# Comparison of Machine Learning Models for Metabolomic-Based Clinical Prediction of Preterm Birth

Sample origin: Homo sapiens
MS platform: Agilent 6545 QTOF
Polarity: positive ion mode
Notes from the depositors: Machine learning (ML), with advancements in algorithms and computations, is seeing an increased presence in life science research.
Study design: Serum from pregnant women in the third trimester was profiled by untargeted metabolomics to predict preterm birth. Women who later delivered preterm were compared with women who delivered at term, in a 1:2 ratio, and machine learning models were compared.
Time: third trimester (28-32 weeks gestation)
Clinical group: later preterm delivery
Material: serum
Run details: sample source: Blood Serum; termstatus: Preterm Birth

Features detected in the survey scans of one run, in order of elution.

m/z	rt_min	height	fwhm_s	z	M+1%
194.079	3.90	5.2e2	4	-	-
101.949	3.90	4.7e2	67	-	-
233.126	3.91	2.6e3	4	-	-
208.094	3.91	1.1e3	3	-	-
91.504	3.91	5.3e2	58	-	-
330.178	3.92	1.5e3	3	1	23
295.131	3.92	5.4e2	5	-	-
280.123	3.92	5.2e2	10	-	-
125.107	3.92	1.0e3	4	-	-
179.128	3.92	8.6e2	3	-	-
405.217	3.92	6.3e2	20	-	-
258.206	3.92	5.3e2	3	-	-
214.007	3.93	1.7e3	4	-	-
289.125	3.93	1.5e3	4	-	-
521.295	3.93	1.2e3	10	-	-
147.042	3.93	1.0e3	4	-	-
125.541	3.93	6.8e2	3	-	-
169.047	3.93	6.6e2	3	-	-
352.222	3.93	4.8e2	3	-	-
125.060	3.94	2.7e3	3	-	-
122.096	3.94	2.1e3	7	-	-
144.102	3.94	2.0e3	4	-	-
445.229	3.94	1.7e3	3	-	-
113.523	3.94	1.6e3	3	-	-
101.060	3.94	1.0e3	3	-	-
129.054	3.94	8.8e2	3	-	-
185.012	3.94	7.8e2	3	-	-
88.039	3.94	7.1e2	4	-	-
194.118	3.94	2.4e3	4	-	-
146.056	3.94	5.0e2	7	-	-
323.112	3.94	4.8e2	2	-	-
344.227	3.95	1.8e3	3	-	-
338.193	3.95	7.0e2	4	-	-
488.271	3.95	6.8e2	3	-	-
128.070	3.95	5.7e2	4	-	-
327.200	3.95	4.9e2	3	-	-
303.132	3.95	4.6e2	5	-	-
255.170	3.95	1.8e3	3	-	-
176.068	3.95	1.4e3	4	-	-
225.159	3.95	1.0e3	4	-	-
256.115	3.95	8.1e2	4	-	-
119.523	3.95	4.7e2	3	-	-
345.177	3.96	1.8e3	3	1	18
303.190	3.96	1.2e3	3	-	-
124.076	3.96	9.6e2	4	-	-
192.063	3.96	3.0e3	4	-	-
170.081	3.96	1.2e3	3	-	-
202.048	3.96	1.0e3	4	-	-
211.058	3.96	4.6e2	4	-	-
499.251	3.97	1.7e3	3	1	28
203.027	3.97	7.3e2	5	-	-
269.186	3.97	6.4e2	3	-	-
263.074	3.97	6.2e2	4	-	-
655.348	3.97	5.1e2	9	-	-
471.256	3.97	4.5e2	18	-	-
208.133	3.97	1.0e3	4	-	-
183.100	3.97	9.4e2	6	-	-
409.202	3.97	6.0e2	7	-	-
154.086	3.97	4.4e2	4	-	-
144.081	3.99	2.9e3	3	1	14
654.346	3.99	1.8e3	5	-	-
764.430	3.99	1.2e3	5	-	-
548.293	3.99	5.0e2	9	-	-
183.063	3.99	7.7e2	4	-	-
125.986	3.99	7.4e2	75	-	-
299.139	3.99	5.8e2	3	-	-
427.230	3.99	5.4e2	4	-	-
388.220	4.00	2.5e3	3	1	21
189.013	4.00	6.6e2	3	-	-
686.372	4.00	4.5e2	13	-	-
386.204	4.00	1.9e3	14	1	22
151.073	4.00	1.6e3	3	-	-
335.158	4.00	4.8e2	5	-	-
175.034	4.01	2.7e3	6	-	-
113.096	4.01	6.9e2	4	-	-
169.084	4.01	6.2e2	10	-	-
199.058	4.01	5.4e2	4	-	-
305.149	4.01	7.8e2	4	-	-
390.247	4.02	1.5e3	3	1	18
363.161	4.02	1.2e3	4	-	-
179.067	4.02	1.2e3	3	-	-
301.151	4.02	5.7e2	3	-	-
255.119	4.02	9.5e2	10	-	-
123.092	4.02	5.8e2	21	-	-
290.158	4.03	4.9e2	2	-	-
603.334	4.03	4.5e2	23	-	-
192.099	4.04	8.1e2	9	-	-
317.155	4.04	5.3e2	4	-	-
270.190	4.04	5.2e2	2	-	-
251.088	4.04	5.0e2	5	-	-
253.162	4.04	4.5e2	3	-	-
167.067	4.05	1.6e3	4	-	-
667.377	4.05	9.4e2	10	-	-
196.058	4.05	8.6e2	4	-	-
668.371	4.05	4.8e2	9	-	-
190.084	4.05	8.3e2	3	-	-
213.073	4.05	5.8e2	4	-	-
617.371	4.06	4.9e2	11	-	-
519.316	4.06	4.8e2	19	-	-
463.290	4.06	1.0e3	9	-	-
